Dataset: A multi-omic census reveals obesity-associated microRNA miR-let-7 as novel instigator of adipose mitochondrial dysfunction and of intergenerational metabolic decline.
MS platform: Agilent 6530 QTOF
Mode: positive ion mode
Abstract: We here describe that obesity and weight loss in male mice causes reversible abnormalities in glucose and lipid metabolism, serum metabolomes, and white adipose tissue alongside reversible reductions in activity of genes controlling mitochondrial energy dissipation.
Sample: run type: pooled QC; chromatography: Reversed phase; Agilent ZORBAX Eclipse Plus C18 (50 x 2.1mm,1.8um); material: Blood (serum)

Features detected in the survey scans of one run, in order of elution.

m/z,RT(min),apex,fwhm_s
295.158,1.01,7.4e2,3
58.066,1.01,2.0e3,3
160.037,1.01,1.0e3,3
238.983,1.01,9.9e2,3
506.632,1.01,7.1e2,5
115.039,1.02,2.9e3,4
330.753,1.02,1.1e3,7
365.105,1.02,9.6e2,5
173.041,1.02,6.9e2,5
496.839,1.02,2.2e3,4
227.943,1.02,9.0e2,4
214.055,1.02,7.6e2,6
498.831,1.02,7.3e2,3
263.076,1.03,1.5e3,12
244.080,1.03,1.2e3,4
206.042,1.03,1.1e3,2
151.047,1.03,8.2e2,3
780.446,1.03,7.7e2,4
257.075,1.03,4.3e3,3
273.047,1.03,2.0e3,3
258.824,1.03,1.6e3,6
221.031,1.03,1.5e3,4
402.940,1.03,1.4e3,10
159.110,1.03,1.0e3,3
209.018,1.03,9.5e2,4
668.714,1.03,8.1e2,3
192.083,1.03,7.3e2,2
188.128,1.04,3.1e3,3
263.010,1.04,8.2e2,4
396.756,1.04,7.9e2,4
261.013,1.05,2.1e3,5
432.696,1.05,1.3e3,4
380.211,1.05,1.2e3,2
396.209,1.05,1.1e3,2
134.030,1.05,9.0e2,2
98.984,1.05,8.3e2,4
232.141,1.05,7.7e2,2
205.111,1.05,7.1e2,2
364.918,1.05,7.0e2,3
129.078,1.05,2.6e3,3
344.983,1.05,1.6e3,5
280.841,1.05,1.6e3,9
180.897,1.05,1.6e3,8
247.126,1.05,1.2e3,3
287.117,1.05,1.1e3,2
382.219,1.05,1.0e3,3
448.670,1.05,9.5e2,5
197.097,1.05,7.9e2,4
266.848,1.05,7.2e2,4
606.573,1.05,7.0e2,8
144.068,1.06,4.0e3,3
222.880,1.06,2.6e3,7
130.084,1.06,1.8e3,6
312.784,1.06,1.5e3,4
247.130,1.06,1.1e3,3
159.064,1.06,9.5e2,2
270.802,1.06,9.2e2,3
367.221,1.06,8.3e2,3
369.003,1.06,7.8e2,3
578.813,1.06,7.7e2,4
192.033,1.06,7.3e2,5
123.058,1.06,7.1e2,2
190.144,1.06,4.0e3,3
180.124,1.06,4.0e3,2
98.060,1.06,1.1e3,3
246.106,1.06,9.3e2,3
338.800,1.06,9.0e2,4
520.855,1.06,8.7e2,8
504.626,1.06,6.8e2,4
255.099,1.07,1.1e3,3
456.715,1.07,1.1e3,7
922.342,1.07,9.0e2,2
388.715,1.07,7.4e2,4
120.989,1.07,1.8e3,2
402.946,1.07,1.6e3,3
65.020,1.07,1.1e3,13
518.857,1.07,8.8e2,7
340.795,1.07,8.1e2,6
398.753,1.07,8.0e2,7
488.653,1.07,7.6e2,2
271.041,1.08,1.7e3,10
206.894,1.08,1.7e3,6
189.154,1.08,1.2e3,3
64.081,1.08,1.2e3,20
238.855,1.08,7.9e2,7
150.112,1.08,3.2e3,3
119.017,1.08,2.4e3,3
90.977,1.08,2.1e3,6
224.876,1.08,1.0e3,9
104.993,1.08,7.1e2,8
225.035,1.09,3.6e3,10
170.030,1.09,1.5e3,4
208.891,1.09,1.3e3,4
465.147,1.09,8.7e2,4
134.116,1.09,8.7e2,5
414.019,1.09,1.7e3,2
216.921,1.09,1.5e3,4
529.933,1.09,1.2e3,2
484.277,1.09,9.7e2,4
217.121,1.09,9.6e2,2
507.952,1.10,2.6e3,3
156.075,1.10,2.3e3,8
943.991,1.10,2.2e3,184
761.079,1.10,1.6e3,3
170.090,1.10,1.3e3,6
490.009,1.10,1.2e3,3
567.907,1.10,1.2e3,3
717.116,1.10,1.0e3,3
471.980,1.10,1.0e3,3
531.928,1.10,8.5e2,1
591.921,1.10,7.8e2,3
623.872,1.10,7.5e2,3
572.097,1.11,1.8e3,3
739.096,1.11,1.4e3,2
189.159,1.11,1.2e3,3
130.122,1.11,1.1e3,2
142.049,1.11,9.7e2,3
625.868,1.11,9.3e2,3
346.194,1.11,8.8e2,4
565.916,1.11,8.4e2,3
819.041,1.11,7.8e2,2
230.991,1.11,7.7e2,3
212.103,1.11,3.3e3,4
511.983,1.11,1.7e3,5
206.898,1.11,1.4e3,4
106.170,1.11,1.4e3,4
533.963,1.11,1.1e3,2
523.932,1.11,1.0e3,3
565.910,1.11,8.4e2,3
178.122,1.11,7.1e2,3
186.076,1.12,7.7e2,4
222.972,1.12,7.6e2,3
372.050,1.12,7.5e2,4
490.001,1.12,1.3e3,3
162.988,1.12,8.4e2,2
427.090,1.12,7.5e2,8
487.177,1.13,3.7e3,2
349.169,1.13,2.1e3,3
165.013,1.13,1.8e3,7
247.165,1.13,1.6e3,3
132.201,1.13,1.1e3,1
187.106,1.13,9.2e2,3
509.161,1.13,9.1e2,2
324.033,1.13,8.9e2,1
106.197,1.13,7.2e2,5
282.048,1.13,2.8e3,3
408.023,1.13,2.8e3,1
357.153,1.13,1.9e3,3
197.055,1.13,1.3e3,3
118.203,1.13,8.3e2,1
277.107,1.13,7.8e2,3
174.088,1.14,1.4e3,3
192.034,1.14,2.5e3,4
231.167,1.14,1.8e3,2
174.147,1.14,1.7e3,2
198.092,1.14,1.2e3,4
258.109,1.14,8.5e2,4
261.017,1.14,7.5e2,3
465.984,1.14,7.0e2,5
374.847,1.14,6.8e2,2
258.936,1.15,3.0e3,4
236.998,1.15,2.1e3,3
260.930,1.15,1.1e3,2
196.096,1.15,8.3e2,2
334.996,1.16,2.4e3,3
248.115,1.16,2.1e3,2
215.016,1.16,1.4e3,4
216.949,1.16,1.3e3,2
190.946,1.16,1.0e3,4
430.010,1.16,8.6e2,4
408.028,1.16,3.2e3,3
356.977,1.16,2.3e3,2
194.968,1.16,2.1e3,3
298.947,1.16,1.8e3,3
157.010,1.16,1.6e3,3
323.007,1.16,1.5e3,7
152.054,1.16,1.3e3,5
375.053,1.16,1.3e3,3
564.035,1.16,1.2e3,2
274.912,1.16,1.2e3,3
150.996,1.16,1.0e3,3
527.980,1.16,1.0e3,3
556.925,1.16,9.9e2,2
588.090,1.16,9.2e2,3
393.016,1.16,8.7e2,2
505.996,1.16,8.6e2,3
498.931,1.16,6.9e2,2
200.048,1.16,6.8e2,4
381.038,1.17,1.8e3,2
148.963,1.17,1.7e3,2
98.984,1.17,1.4e3,4
182.116,1.17,1.1e3,2
959.963,1.17,9.7e2,12
172.959,1.17,9.6e2,6
380.097,1.17,7.3e2,1
276.904,1.17,7.2e2,2
101.061,1.17,2.3e3,2
316.896,1.17,1.1e3,4
586.015,1.17,1.0e3,3
236.950,1.17,9.2e2,3
